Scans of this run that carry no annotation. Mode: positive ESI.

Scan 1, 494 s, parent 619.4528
150.066[4.5]
163.074[5.2]
207.064[6.0]
307.224[100.0]
308.228[28.0]
309.228[6.0]
335.219[16.7]
336.222[5.7]

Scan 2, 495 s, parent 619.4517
163.072[9.4]
207.061[4.9]
236.098[4.3]
307.224[100.0]
308.228[15.9]
309.226[7.0]
335.218[19.3]
336.225[5.6]

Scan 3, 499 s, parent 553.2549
121.066[8.5]
129.055[9.3]
158.050[8.7]
158.095[7.6]
165.126[7.6]
185.132[6.9]
210.762[8.9]
212.131[9.1]
212.978[7.6]
214.133[7.3]
229.970[6.9]
244.144[7.8]
261.155[9.3]
265.103[7.4]
267.162[9.3]
291.719[8.5]
297.080[7.4]
307.220[8.2]
332.208[10.3]
347.262[6.5]
357.137[8.5]
380.938[7.1]
396.432[8.0]
419.184[13.1]
462.982[7.3]
469.208[7.4]
503.312[7.6]
526.985[8.2]
529.501[8.9]
533.277[6.7]
533.354[6.0]
534.283[6.0]
550.273[7.1]
550.623[7.8]
551.351[31.8]
553.257[100.0]

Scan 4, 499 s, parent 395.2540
93.073[11.0]
119.083[6.0]
132.093[6.7]
165.123[5.8]
179.078[7.0]
183.010[6.3]
187.100[6.2]
209.139[6.8]
222.131[6.3]
235.127[7.7]
245.103[7.5]
267.191[7.5]
269.029[9.6]
294.206[6.0]
317.217[6.0]
320.227[6.3]
325.197[8.0]
347.288[7.8]
354.220[6.0]
355.195[6.5]
375.704[6.3]
379.196[6.0]
391.203[5.8]
393.236[85.5]
393.304[7.7]
395.255[100.0]

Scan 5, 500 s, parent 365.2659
123.040[4.2]
148.081[5.5]
177.123[5.3]
193.119[10.3]
194.126[7.5]
208.139[4.7]
222.159[5.5]
235.130[9.0]
249.144[8.0]
262.163[5.5]
263.161[100.0]
264.163[19.8]
347.260[4.4]
348.261[6.2]
365.267[49.9]

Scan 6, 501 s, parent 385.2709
109.105[8.5]
133.097[11.5]
134.102[9.0]
162.974[12.2]
166.161[8.8]
167.070[10.8]
189.025[9.7]
213.060[8.1]
229.075[11.5]
250.930[8.3]
252.879[10.8]
278.148[10.8]
303.218[11.3]
307.225[100.0]
308.228[14.7]
309.205[10.8]
343.135[8.8]
355.236[10.1]
365.258[9.7]
371.227[10.1]
381.070[8.3]
383.254[5.5]

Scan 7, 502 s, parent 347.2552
93.092[3.4]
105.069[5.1]
106.076[3.0]
111.044[3.0]
115.035[3.5]
115.078[3.0]
126.999[4.7]
129.066[3.6]
135.114[3.0]
143.070[7.9]
147.114[4.2]
155.104[3.4]
159.080[3.4]
165.090[3.4]
171.117[3.2]
173.131[3.1]
174.130[3.3]
189.166[8.0]
191.104[3.2]
199.107[3.2]
213.135[4.3]
221.156[3.0]
232.146[3.0]
234.197[3.0]
240.124[3.0]
256.095[3.0]
273.076[3.2]
281.226[4.9]
289.090[3.2]
299.243[3.1]
301.216[8.9]
302.226[3.2]
303.232[5.2]
307.204[8.0]
345.242[35.7]
347.256[100.0]

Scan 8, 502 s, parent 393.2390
109.100[9.3]
149.020[17.4]
214.092[8.5]
229.078[9.5]
253.198[10.0]
276.186[7.8]
283.216[11.2]
304.314[7.8]
307.262[7.8]
325.265[10.0]
329.160[11.0]
348.275[9.7]
349.182[8.7]
350.887[7.8]
351.256[9.3]
358.869[14.4]
375.287[7.4]
377.260[8.3]
393.239[100.0]

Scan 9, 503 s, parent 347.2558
131.087[5.0]
135.014[3.0]
191.143[5.1]
205.158[9.9]
303.233[5.2]
345.239[73.4]
347.255[100.0]

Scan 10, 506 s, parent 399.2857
130.993[11.3]
133.098[8.8]
179.100[6.9]
181.023[7.9]
187.144[7.3]
194.923[8.4]
197.096[7.1]
208.144[8.1]
219.099[11.4]
219.130[11.1]
220.095[9.0]
229.150[6.9]
238.877[7.3]
247.154[8.1]
258.167[10.3]
265.965[5.8]
269.127[7.1]
276.130[9.2]
287.151[7.1]
307.241[7.1]
322.871[7.7]
323.258[6.6]
328.994[7.5]
338.110[7.9]
343.239[6.9]
352.145[7.9]
357.141[8.1]
370.304[7.1]
397.230[8.1]
397.267[10.9]
397.318[5.3]
399.287[100.0]

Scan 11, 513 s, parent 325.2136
97.066[2.6]
119.083[2.2]
125.097[2.6]
130.022[2.8]
131.034[2.7]
137.132[2.1]
138.094[2.6]
139.113[2.4]
141.127[2.6]
151.922[3.4]
153.130[4.6]
154.131[2.9]
155.084[2.9]
166.166[2.3]
168.085[2.6]
184.145[4.3]
187.147[2.4]
199.133[2.9]
205.159[2.3]
218.168[3.5]
233.224[2.7]
243.209[2.1]
252.079[2.6]
261.225[2.9]
273.899[2.6]
277.209[2.2]
279.161[2.8]
279.233[13.2]
280.241[3.4]
307.262[2.4]
322.246[2.4]
323.294[2.4]
325.215[100.0]

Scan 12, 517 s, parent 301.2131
99.083[6.2]
107.048[6.2]
119.088[5.4]
123.120[6.7]
129.071[5.0]
135.010[5.1]
135.116[5.1]
145.101[5.0]
151.108[5.0]
155.089[5.1]
157.126[4.9]
159.070[6.4]
171.115[5.0]
179.145[6.9]
189.164[36.4]
199.153[5.5]
201.123[6.9]
203.178[4.7]
207.175[21.0]
217.199[4.7]
221.198[4.9]
245.237[6.5]
253.219[17.0]
257.187[5.2]
259.219[4.7]
261.036[5.5]
262.150[5.3]
263.131[5.7]
263.195[9.5]
279.703[5.1]
283.166[5.1]
284.181[4.7]
299.108[5.0]
299.203[5.8]
299.316[6.7]
301.215[100.0]

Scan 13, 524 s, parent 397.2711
95.051[1.2]
132.057[1.3]
133.097[1.1]
141.957[1.1]
144.081[1.2]
157.006[1.2]
158.062[1.0]
159.000[1.1]
177.084[1.1]
185.013[0.9]
200.120[1.0]
201.988[1.3]
227.151[1.1]
229.117[1.1]
251.103[1.2]
265.168[0.9]
303.116[1.0]
313.179[0.9]
315.171[1.0]
324.121[1.0]
326.166[0.9]
339.128[1.1]
340.802[1.1]
346.242[1.3]
350.723[1.0]
353.234[0.9]
354.252[0.9]
357.223[1.1]
359.216[1.1]
371.216[1.1]
371.818[1.0]
383.424[1.1]
393.858[1.0]
395.257[1.0]
395.307[1.1]
397.272[100.0]

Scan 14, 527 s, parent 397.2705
91.058[4.7]
105.068[4.9]
121.072[8.5]
123.078[4.8]
135.114[4.1]
143.084[5.2]
162.099[5.5]
174.085[3.9]
174.138[4.9]
175.106[4.3]
179.145[6.2]
181.122[4.1]
195.136[5.5]
199.074[4.7]
226.162[4.1]
227.202[4.3]
231.098[4.8]
250.092[5.3]
259.072[4.6]
263.085[4.1]
273.073[4.8]
274.729[4.2]
287.202[4.4]
308.110[4.4]
319.081[4.4]
324.142[4.4]
351.861[3.9]
353.250[7.7]
354.191[4.3]
354.236[5.6]
357.197[4.1]
358.153[4.1]
374.066[5.8]
395.133[3.9]
395.244[8.4]
397.271[100.0]

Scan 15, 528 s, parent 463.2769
129.001[46.3]
184.115[40.0]
187.144[36.8]
195.137[42.1]
217.123[37.9]
220.925[38.9]
221.115[41.1]
223.129[44.2]
241.159[47.4]
252.746[46.3]
270.985[43.2]
293.159[42.1]
298.702[42.1]
332.182[51.6]
348.256[46.3]
363.184[43.2]
383.077[36.8]
383.253[43.2]
385.848[36.8]
393.158[48.4]
397.289[49.5]
420.246[46.3]
421.365[54.7]
443.279[36.8]
460.284[46.3]
460.446[48.4]
460.788[100.0]
461.314[95.7]

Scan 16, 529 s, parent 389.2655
127.120[3.7]
140.990[3.9]
149.059[3.7]
159.078[3.7]
161.130[4.3]
167.037[4.4]
188.019[3.7]
192.076[4.7]
217.199[3.8]
228.187[3.7]
233.160[5.0]
246.154[3.4]
247.045[3.7]
259.200[4.5]
260.143[4.8]
261.097[3.9]
261.148[9.6]
262.144[3.7]
262.166[4.5]
271.244[3.5]
274.875[4.2]
283.176[3.5]
302.217[3.4]
303.193[14.0]
311.227[3.7]
325.218[4.0]
329.245[13.7]
335.105[3.7]
358.255[4.6]
370.288[4.0]
374.277[4.3]
375.292[4.0]
387.185[7.7]
387.233[3.7]
387.277[6.3]
389.267[100.0]

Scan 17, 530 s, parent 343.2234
107.083[6.0]
109.105[5.8]
129.068[7.9]
133.102[6.1]
135.118[5.7]
141.073[7.2]
145.101[6.2]
147.114[7.3]
171.141[6.4]
175.108[5.6]
192.149[7.5]
204.955[5.2]
206.167[4.7]
217.158[6.4]
224.841[8.1]
228.115[5.0]
232.006[6.1]
235.121[5.7]
269.209[4.7]
274.964[6.8]
279.227[11.4]
283.273[5.0]
301.138[4.1]
301.173[5.2]
303.738[7.1]
310.234[6.6]
313.693[5.4]
327.198[10.0]
340.181[6.1]
341.040[4.7]
341.114[6.2]
341.191[4.6]
341.268[4.9]
343.223[100.0]

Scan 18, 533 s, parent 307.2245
109.101[1.1]
129.934[1.6]
133.083[1.2]
161.130[1.2]
169.121[1.0]
200.974[1.4]
203.910[0.9]
230.961[1.0]
235.970[1.0]
241.057[0.9]
260.927[1.3]
265.155[0.9]
271.224[1.0]
288.914[1.5]
305.102[1.7]
305.158[11.6]
307.225[100.0]

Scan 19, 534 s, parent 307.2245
83.038[1.0]
95.088[1.1]
119.085[1.8]
121.100[1.1]
133.102[1.1]
135.117[1.6]
147.117[1.0]
149.133[2.1]
150.135[1.8]
159.118[1.2]
161.134[1.6]
164.025[1.5]
166.202[1.1]
173.132[1.8]
175.148[1.4]
177.139[1.0]
201.174[1.0]
203.178[1.9]
204.146[2.0]
214.176[1.1]
217.163[1.0]
217.193[3.2]
222.163[1.0]
231.191[1.1]
231.211[1.1]
232.218[1.0]
241.196[2.2]
242.200[1.5]
259.207[6.8]
260.206[2.7]
263.208[1.1]
269.230[1.0]
305.159[12.0]
305.247[19.5]
305.301[1.1]
307.225[100.0]

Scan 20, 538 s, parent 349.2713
91.054[18.7]
103.050[21.3]
135.121[20.5]
137.131[16.0]
141.087[14.2]
160.136[22.8]
163.071[17.5]
164.084[17.9]
195.117[16.8]
207.178[17.2]
236.181[19.4]
267.207[16.0]
287.241[16.8]
293.251[20.5]
305.247[51.5]
306.253[31.4]
307.234[18.3]
310.217[13.1]
347.165[14.2]
347.255[37.0]
347.304[15.3]
349.272[100.0]

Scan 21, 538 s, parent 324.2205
127.149[22.5]
136.117[30.2]
144.038[29.0]
147.008[21.3]
158.957[22.5]
164.122[23.7]
168.093[23.1]
169.015[33.7]
174.133[21.3]
179.172[30.2]
181.106[30.8]
194.112[32.5]
207.137[24.3]
213.080[21.3]
231.182[25.4]
235.879[23.7]
243.886[21.9]
261.226[24.9]
274.195[34.3]
274.703[30.2]
285.286[23.7]
286.309[23.7]
293.186[21.3]
296.155[21.3]
299.259[20.7]
305.249[100.0]
306.255[20.1]
322.257[23.1]

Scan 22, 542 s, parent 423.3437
131.091[7.9]
144.139[8.5]
165.126[8.1]
219.098[9.7]
220.931[8.5]
240.955[9.3]
266.970[11.5]
339.147[7.3]
341.202[8.1]
347.232[7.7]
348.249[7.1]
363.294[6.9]
370.258[6.7]
376.824[9.5]
383.269[7.1]
404.077[7.1]
421.241[15.6]
423.345[100.0]

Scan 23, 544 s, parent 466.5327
135.044[5.2]
141.125[7.2]
165.088[5.4]
177.087[4.8]
179.140[6.1]
186.978[5.1]
193.160[5.5]
214.247[5.9]
223.129[5.4]
226.957[6.0]
231.140[5.0]
243.287[5.7]
259.172[5.5]
259.919[5.5]
264.113[8.0]
265.963[10.2]
272.951[6.3]
275.138[6.0]
281.147[5.2]
297.214[6.8]
307.245[5.2]
327.246[5.2]
383.284[5.2]
395.284[7.0]
397.270[3.7]
447.286[7.2]
463.276[11.1]
463.780[6.4]
464.251[4.8]
464.304[9.0]
464.770[5.7]
466.535[100.0]

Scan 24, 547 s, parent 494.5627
165.098[7.0]
175.077[6.8]
177.887[7.2]
213.074[6.8]
213.787[9.1]
217.161[8.3]
219.101[6.6]
223.099[9.3]
226.946[17.0]
242.282[10.2]
252.869[8.3]
260.156[9.1]
288.919[7.6]
299.155[6.8]
311.705[10.4]
341.250[6.8]
365.216[7.8]
389.261[7.0]
417.290[6.4]
475.333[7.6]
491.292[10.8]
492.509[8.9]
492.555[20.6]
494.564[100.0]

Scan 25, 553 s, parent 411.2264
93.075[9.7]
107.099[8.7]
129.990[5.9]
145.103[8.3]
157.073[7.3]
163.147[7.0]
168.088[5.9]
188.880[6.3]
242.077[8.7]
253.198[7.6]
257.080[9.2]
271.155[6.6]
279.134[7.3]
283.154[6.3]
283.208[5.9]
286.902[8.1]
341.231[5.9]
347.239[6.5]
369.193[7.5]
395.341[5.8]
409.188[4.9]
409.234[5.8]
411.226[100.0]

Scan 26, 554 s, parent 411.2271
75.069[1.8]
91.052[1.6]
135.116[1.7]
168.026[1.5]
171.097[1.8]
175.111[1.4]
177.167[1.8]
181.047[2.2]
189.052[1.7]
201.157[2.0]
205.066[2.4]
231.140[1.9]
271.155[2.0]
272.948[1.4]
291.155[1.9]
291.352[2.2]
298.915[1.7]
301.190[1.6]
322.207[1.7]
336.275[1.4]
338.341[2.1]
343.220[1.8]
345.846[1.6]
350.898[1.5]
352.275[3.1]
363.199[1.6]
371.261[3.5]
373.408[1.4]
379.781[1.5]
387.288[1.8]
389.264[1.7]
407.995[1.5]
408.473[1.5]
409.212[1.0]
409.271[3.1]
411.227[100.0]

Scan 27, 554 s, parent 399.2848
131.954[6.0]
185.010[5.7]
197.099[5.9]
207.123[6.5]
226.953[6.9]
229.925[7.3]
271.073[6.5]
271.149[6.5]
283.165[6.0]
299.160[5.5]
307.136[7.0]
318.193[6.5]
326.012[7.5]
353.988[6.2]
357.190[5.7]
357.295[5.9]
378.282[7.0]
396.456[6.2]
397.261[10.4]
397.320[7.0]
397.451[5.7]
397.487[6.0]
399.287[100.0]

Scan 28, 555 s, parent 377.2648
123.122[8.2]
141.089[8.0]
151.117[7.3]
169.090[8.2]
185.048[9.6]
189.159[6.4]
215.139[6.6]
235.093[7.5]
248.179[7.0]
253.192[8.9]
261.219[7.0]
289.216[6.2]
299.228[6.4]
307.228[14.4]
310.266[8.9]
319.053[7.3]
321.290[9.3]
331.265[8.2]
333.307[8.0]
359.312[7.8]
363.252[7.1]
375.117[6.2]
375.172[7.7]
375.237[4.8]
375.289[12.8]
377.266[100.0]

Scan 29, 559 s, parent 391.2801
111.040[5.2]
125.024[6.0]
130.086[4.7]
148.089[5.7]
149.022[7.6]
160.996[4.9]
175.143[4.4]
179.108[5.5]
185.102[5.3]
197.096[5.3]
200.988[5.2]
201.123[4.6]
202.155[4.9]
209.032[4.7]
217.193[5.7]
221.132[6.4]
222.125[5.0]
226.954[5.9]
235.206[5.3]
240.189[4.8]
285.219[5.8]
287.182[5.4]
299.242[4.9]
308.239[6.0]
326.260[4.9]
331.256[10.6]
332.258[4.9]
343.057[7.0]
347.144[4.8]
355.030[4.6]
359.231[5.3]
384.785[6.1]
389.101[5.3]
389.143[5.8]
389.261[5.9]
391.281[100.0]

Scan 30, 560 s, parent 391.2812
115.071[1.9]
131.082[1.9]
135.116[2.2]
141.122[1.6]
161.135[2.0]
169.098[2.0]
183.112[1.6]
184.031[1.8]
184.894[1.9]
190.096[2.6]
191.176[2.1]
221.117[1.6]
229.195[2.0]
233.156[1.6]
235.127[1.8]
236.092[1.9]
251.116[2.3]
258.195[1.9]
267.159[1.9]
271.162[1.8]
290.225[2.0]
307.244[1.8]
313.165[1.8]
331.258[4.2]
332.258[1.9]
345.258[2.0]
348.773[2.3]
350.235[1.8]
353.185[1.8]
354.273[2.0]
375.353[1.7]
389.068[1.8]
389.175[1.6]
389.209[1.6]
389.311[2.5]
391.281[100.0]

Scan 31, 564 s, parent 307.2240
113.061[1.9]
151.105[2.0]
165.134[1.7]
171.034[2.5]
172.098[2.5]
217.114[3.0]
221.079[1.8]
235.100[1.8]
245.225[2.0]
269.150[2.9]
270.111[2.4]
287.040[2.0]
305.157[34.2]
307.224[100.0]

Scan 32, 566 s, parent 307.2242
68.046[2.3]
107.081[1.5]
109.101[1.8]
119.068[1.5]
135.000[1.5]
137.090[1.3]
161.977[1.5]
176.153[1.7]
178.972[1.7]
212.259[1.8]
217.989[1.4]
218.871[1.4]
228.055[1.5]
235.005[1.3]
238.911[2.0]
249.161[1.7]
253.189[1.5]
258.861[1.4]
261.004[1.4]
263.234[1.5]
264.242[2.1]
267.855[1.4]
268.158[2.0]
304.241[1.8]
305.158[15.1]
305.213[2.1]
305.259[1.5]
307.225[100.0]

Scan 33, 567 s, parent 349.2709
123.113[3.2]
157.091[4.8]
181.119[4.1]
187.150[3.7]
191.912[3.7]
201.157[3.5]
214.967[3.7]
225.161[3.5]
248.003[3.2]
262.904[3.1]
280.900[4.6]
281.143[3.5]
291.229[6.4]
301.200[4.0]
308.876[4.3]
311.944[5.2]
318.101[3.5]
321.279[3.9]
346.028[3.4]
347.128[3.9]
347.180[4.5]
347.250[8.6]
349.272[100.0]

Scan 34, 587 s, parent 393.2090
109.069[8.4]
157.098[8.1]
165.172[7.7]
288.921[8.3]
329.241[8.1]
384.988[7.3]
388.299[7.7]
393.209[100.0]

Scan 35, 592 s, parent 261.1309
80.096[8.3]
91.052[6.1]
95.084[5.5]
117.068[7.9]
117.954[6.7]
125.102[6.4]
131.091[6.7]
140.185[7.4]
146.107[5.6]
152.114[6.4]
154.052[5.3]
187.062[5.5]
203.146[6.1]
217.164[7.9]
253.902[7.0]
259.085[6.2]
259.110[5.6]
259.281[12.6]
261.130[100.0]

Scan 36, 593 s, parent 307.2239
90.977[5.7]
108.064[3.0]
145.110[3.5]
149.023[4.1]
238.905[4.1]
251.204[4.1]
263.260[5.5]
272.875[3.4]
305.158[47.2]
305.210[7.4]
305.245[30.2]
307.225[100.0]

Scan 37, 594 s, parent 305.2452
83.962[9.5]
151.097[7.9]
159.123[9.9]
162.139[7.9]
162.911[7.7]
164.153[8.8]
168.095[8.1]
183.117[10.5]
207.175[9.2]
217.123[7.7]
218.862[9.5]
244.063[8.1]
263.886[7.9]
303.100[20.9]
303.142[14.3]
303.197[7.5]
305.243[100.0]

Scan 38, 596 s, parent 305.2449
52.071[3.5]
142.963[4.2]
151.933[4.1]
158.965[4.0]
199.164[4.2]
208.181[3.2]
224.105[3.5]
236.254[3.4]
238.908[4.2]
239.927[3.9]
255.223[5.3]
262.156[3.7]
272.031[3.3]
301.123[6.3]
301.156[3.2]
302.141[3.4]
302.743[4.1]
303.116[6.0]
303.146[7.9]
303.207[4.2]
305.245[100.0]

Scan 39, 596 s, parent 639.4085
130.074[10.5]
131.048[9.8]
149.098[10.5]
158.965[8.3]
162.048[8.3]
205.166[11.2]
215.180[8.1]
221.047[8.9]
226.943[8.3]
245.103[8.5]
289.256[8.1]
294.940[11.0]
311.294[8.3]
314.233[10.7]
338.165[9.2]
413.268[8.5]
422.223[9.8]
437.270[8.1]
443.245[7.8]
498.915[8.5]
503.218[10.3]
505.936[7.8]
539.333[7.8]
557.275[7.8]
569.320[5.6]
570.318[5.4]
571.744[8.5]
573.812[8.9]
578.407[7.8]
608.459[8.7]
622.591[8.5]
635.359[8.3]
636.426[9.8]
637.402[10.5]
639.410[100.0]

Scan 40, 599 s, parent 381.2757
111.046[5.8]
121.109[5.5]
149.137[7.8]
165.948[6.1]
181.162[6.5]
184.885[7.0]
221.150[5.6]
243.020[6.6]
259.133[5.2]
277.215[4.6]
315.119[5.6]
337.294[7.2]
337.960[4.5]
379.191[4.1]
379.256[8.3]
381.275[100.0]

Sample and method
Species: Cyanobacteria
Instrument: maXis
Preparation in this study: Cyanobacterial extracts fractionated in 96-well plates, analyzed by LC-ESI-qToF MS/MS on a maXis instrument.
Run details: method: LC-ESI-qToF MS/MS, maXis
Title: Cyanobacteria
